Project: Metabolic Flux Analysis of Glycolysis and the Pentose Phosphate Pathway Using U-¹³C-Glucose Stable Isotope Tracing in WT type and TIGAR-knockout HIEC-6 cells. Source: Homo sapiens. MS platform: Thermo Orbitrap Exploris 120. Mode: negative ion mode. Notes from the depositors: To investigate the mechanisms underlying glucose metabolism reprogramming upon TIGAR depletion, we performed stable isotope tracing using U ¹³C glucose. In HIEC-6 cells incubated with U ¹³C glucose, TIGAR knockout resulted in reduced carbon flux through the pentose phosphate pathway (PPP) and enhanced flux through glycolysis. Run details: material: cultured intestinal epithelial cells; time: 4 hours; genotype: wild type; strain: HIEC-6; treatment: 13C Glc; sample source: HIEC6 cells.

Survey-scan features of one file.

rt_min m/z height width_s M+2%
3.57 560.4863 2.9e5 3 -
3.57 819.2503 2.7e5 2 60
3.57 180.8558 2.2e5 6 -
3.57 316.7229 2.0e5 4 -
3.57 92.0345 8.7e5 7 -
3.57 180.8596 7.6e5 5 -
3.57 199.8050 6.7e5 11 -
3.57 1000.0867 4.8e5 2 -
3.57 484.5564 4.7e5 3 -
3.57 480.5619 4.6e5 3 -
3.57 634.4187 4.0e5 3 -
3.57 778.2893 3.6e5 1 -
3.57 854.2191 3.1e5 2 -
3.57 818.2514 3.0e5 2 -
3.57 176.8594 3.0e5 2 -
3.57 817.2528 3.0e5 2 -
3.57 114.0561 3.0e5 4 -
3.57 1010.0735 2.7e5 2 -
3.57 262.7588 2.7e5 3 -
3.57 182.8345 2.5e5 2 -
3.57 816.2538 2.1e5 2 -
3.57 983.1514 2.1e5 2 -
3.57 998.0901 2.1e5 2 -
3.57 987.1468 1.9e5 1 -
3.57 478.5647 1.9e5 2 -
3.57 486.5540 1.8e5 3 -
3.57 712.3457 1.7e5 4 -
3.57 930.1488 1.7e5 2 -
3.58 130.0874 8.3e5 2 -
3.58 112.9225 5.5e5 12 -
3.58 112.8972 4.0e5 3 -
3.58 219.8454 2.5e5 1 -
3.58 856.2163 2.3e5 2 -
3.58 114.9341 2.2e5 5 -
3.58 212.9269 1.9e5 4 -
3.58 257.8191 1.8e5 2 -
3.58 132.9464 1.4e6 1 -
3.59 211.9292 9.9e5 8 -
3.59 179.0561 8.8e5 1 -
3.59 102.0197 5.6e5 4 -
